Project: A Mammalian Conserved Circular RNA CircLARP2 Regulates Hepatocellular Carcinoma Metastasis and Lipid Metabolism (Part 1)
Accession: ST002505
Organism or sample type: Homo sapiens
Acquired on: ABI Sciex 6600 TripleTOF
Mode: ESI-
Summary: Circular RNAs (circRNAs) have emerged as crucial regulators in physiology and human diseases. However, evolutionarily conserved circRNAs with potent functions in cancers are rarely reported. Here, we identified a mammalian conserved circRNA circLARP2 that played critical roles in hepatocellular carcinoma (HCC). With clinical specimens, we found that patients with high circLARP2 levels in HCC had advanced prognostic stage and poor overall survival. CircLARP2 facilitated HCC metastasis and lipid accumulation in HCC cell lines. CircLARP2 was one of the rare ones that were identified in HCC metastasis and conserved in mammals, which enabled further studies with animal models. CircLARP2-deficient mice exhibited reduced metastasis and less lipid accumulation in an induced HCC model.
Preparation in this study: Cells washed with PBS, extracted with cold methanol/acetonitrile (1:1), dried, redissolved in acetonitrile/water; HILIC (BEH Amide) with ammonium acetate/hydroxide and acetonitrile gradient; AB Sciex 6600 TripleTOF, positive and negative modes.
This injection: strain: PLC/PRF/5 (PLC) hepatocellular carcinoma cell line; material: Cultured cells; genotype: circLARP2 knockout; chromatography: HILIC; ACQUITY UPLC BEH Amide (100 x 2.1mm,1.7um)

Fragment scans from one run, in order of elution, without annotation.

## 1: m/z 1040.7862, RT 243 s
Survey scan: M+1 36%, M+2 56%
strong (>30%): 156.991 352.944 450.927 452.919 548.895 550.892 646.863 648.873
medium (5-30%): 254.971 353.937 354.953 451.909 453.918 549.900 649.894 686.790 686.816 744.861 744.892 745.866 746.768 746.857 747.863 784.743 784.790 842.815 842.860 844.819

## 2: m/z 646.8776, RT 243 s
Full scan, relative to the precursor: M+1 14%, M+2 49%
strong (>30%): 156.989
medium (5-30%): 254.969 352.947
weak (<5%): 59.015 597.300

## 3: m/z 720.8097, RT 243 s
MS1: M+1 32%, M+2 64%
strong (>30%): 132.944 156.987 254.967 328.897
medium (5-30%): 230.926 352.939 426.876
weak (<5%): 59.014 157.989 223.018 320.990 329.894 351.849 366.960 417.243 418.958 450.915 464.951 464.969 516.922 522.856 524.856 597.286

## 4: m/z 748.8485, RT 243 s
strong (>30%): 156.987 352.949 354.940
medium (5-30%): 132.945 158.990 254.965 256.968 328.895 353.940 356.947 394.865 450.924 452.925 454.919 492.859
weak (<5%): 59.015 157.992 160.993 230.911 230.933 258.958 355.936 356.912 392.877 426.861 453.927 490.852 590.831

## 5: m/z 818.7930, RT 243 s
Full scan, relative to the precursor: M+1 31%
strong (>30%): 156.991 328.897 426.881
medium (5-30%): 132.944 230.926 254.969 352.947 354.934 450.921 516.938 524.847
weak (<5%): 158.985 256.970 329.907 356.939 366.990 418.967 450.903 464.932 502.895 516.916 516.967 522.862 562.906 600.877 614.908 622.818 622.849

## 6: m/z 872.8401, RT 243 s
strong (>30%): 187.000 382.956 480.929
medium (5-30%): 89.022 132.947 156.987 284.976 328.895 352.947 426.867 450.915 524.840 548.899 578.903 578.937
weak (<5%): 230.926 254.960 284.087 382.988 383.930 426.838 492.844 579.914 597.276

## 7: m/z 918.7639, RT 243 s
strong (>30%): 328.895 330.895 426.870 428.872 450.915 524.856 526.851 624.822
medium (5-30%): 132.947 134.946 156.994 186.998 187.015 230.920 232.919 254.965 284.976 352.936 354.940 382.956 450.930 452.922 480.919 480.938 525.845 564.778 622.793 622.818

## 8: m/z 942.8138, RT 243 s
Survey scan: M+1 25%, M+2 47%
strong (>30%): 156.993 352.941 354.937 450.918 452.919 548.899 550.892
medium (5-30%): 254.967 353.942 426.881 451.915 588.817 646.874 648.891 686.827
weak (<5%): 59.016 158.988 256.970 257.969 328.889 328.905 330.893 353.958 428.872 526.851 549.900 686.786 746.860

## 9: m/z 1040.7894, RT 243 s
strong (>30%): 352.936 450.921 452.916 548.902 550.896 646.874 648.884 746.837
medium (5-30%): 156.994 254.974 256.965 354.948 549.910 551.892 647.886 649.876 744.861 784.790 844.836
weak (<5%): 158.988 353.942 451.918 451.948 588.817 686.842 745.859 784.810 842.823

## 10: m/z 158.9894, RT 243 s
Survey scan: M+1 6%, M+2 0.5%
strong (>30%): 59.016
medium (5-30%): 61.021

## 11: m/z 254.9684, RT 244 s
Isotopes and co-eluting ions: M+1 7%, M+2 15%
strong (>30%): 59.014

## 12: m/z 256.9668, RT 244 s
strong (>30%): 59.014
weak (<5%): 61.021

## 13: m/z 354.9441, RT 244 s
strong (>30%): 59.014
medium (5-30%): 156.992
weak (<5%): 60.017 61.017 158.990

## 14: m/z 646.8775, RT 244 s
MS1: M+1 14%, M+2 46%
strong (>30%): 156.991
medium (5-30%): 254.964 352.941
weak (<5%): 59.015

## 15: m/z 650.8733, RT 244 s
strong (>30%): 156.989
medium (5-30%): 59.016 158.986 254.967 256.961 352.941
weak (<5%): 157.992 354.939 356.938 394.879

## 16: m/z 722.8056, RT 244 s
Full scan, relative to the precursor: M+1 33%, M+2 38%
strong (>30%): 132.945 134.946 156.992 328.892 330.895
medium (5-30%): 157.992 158.990 230.918 232.927 254.964 256.967 352.943 354.947 368.838 426.858 426.875 428.881
weak (<5%): 59.012 186.999 320.982 323.001 329.016 356.935 368.822 466.800 466.937 526.844 564.777

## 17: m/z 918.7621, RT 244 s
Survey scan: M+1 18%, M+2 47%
strong (>30%): 328.902 330.898 426.878 428.875 524.859 526.844 624.828
medium (5-30%): 132.937 132.944 134.941 156.987 158.988 230.924 232.920 254.967 254.975 352.949 354.934 429.876 450.908 450.944 548.898 550.892 564.787 622.824 662.766 662.791 722.791

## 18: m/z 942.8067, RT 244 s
strong (>30%): 156.989 352.946 354.939 450.920 452.922 548.891 550.898
medium (5-30%): 254.971 353.953 451.923 588.834 646.866 648.876 686.819
weak (<5%): 59.014 157.996 158.988 255.982 256.963 328.892 428.869 453.924 453.936 549.880 551.891 647.896 746.836 784.789

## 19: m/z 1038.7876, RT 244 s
strong (>30%): 352.941 450.917 548.895 646.869
medium (5-30%): 156.992 254.967 452.919 744.849
weak (<5%): 353.950 354.953 449.513 451.899 451.932 549.903 550.892 647.874 648.872 745.815 745.846 745.869 842.822 842.879 940.787

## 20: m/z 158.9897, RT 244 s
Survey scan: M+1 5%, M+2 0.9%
strong (>30%): 59.015
medium (5-30%): 61.019

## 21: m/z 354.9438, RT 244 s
strong (>30%): 59.014
medium (5-30%): 156.992
weak (<5%): 61.019 158.990

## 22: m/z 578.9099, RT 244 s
strong (>30%): 89.022 186.999
medium (5-30%): 59.012 156.989
weak (<5%): 158.986 254.969 284.976

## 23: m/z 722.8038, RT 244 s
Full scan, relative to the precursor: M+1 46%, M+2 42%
strong (>30%): 132.947 134.946 156.989 328.892 330.895
medium (5-30%): 158.986 230.924 232.918 254.964 256.967 294.900 352.930 354.942 368.841 392.873 426.866 428.883 490.836
weak (<5%): 59.011 157.998 158.997 231.044 270.856 320.982 322.986 331.898 418.978 466.952

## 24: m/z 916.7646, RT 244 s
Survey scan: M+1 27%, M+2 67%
strong (>30%): 328.899 426.872 524.843 622.824
medium (5-30%): 132.944 134.939 156.989 230.924 330.887 352.943 428.878 450.917 620.830 720.809 721.813
weak (<5%): 158.985 232.918 254.960 254.973 428.851 464.953 522.859 525.828 525.851 548.878 548.908 660.904 712.928

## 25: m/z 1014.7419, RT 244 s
strong (>30%): 426.869 524.859 622.835 720.809
medium (5-30%): 156.985 156.991 328.869 328.897 352.933 426.843 427.880 450.902 450.914 450.932 525.861 548.882 600.886 620.830 646.866 698.865 720.858 758.885 818.765
weak (<5%): 132.942 392.882 464.935 562.915 623.806

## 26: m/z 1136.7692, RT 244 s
strong (>30%): 450.926 548.891 646.873 744.845 842.826
medium (5-30%): 156.991 254.964 352.946 940.804
weak (<5%): 328.892 426.852 426.878 451.923 524.843 547.171 547.197 549.893 622.828 644.802 647.881 720.798 720.836 745.877 843.826 1038.753 1038.785 1038.798 1136.753

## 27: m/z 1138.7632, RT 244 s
strong (>30%): 352.943 450.923 548.898 550.888 646.880 648.869 744.841 746.840 844.839
medium (5-30%): 156.992 354.939 451.932 452.922 549.889 647.863 842.810 942.796
weak (<5%): 59.015 254.958 254.975 353.945 549.916 650.867 745.838 940.752 940.782 942.882 943.806

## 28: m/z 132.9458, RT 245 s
strong (>30%): 59.018

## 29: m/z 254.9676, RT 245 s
strong (>30%): 59.014

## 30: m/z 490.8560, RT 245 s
strong (>30%): 59.015
medium (5-30%): 156.991
weak (<5%): 294.905
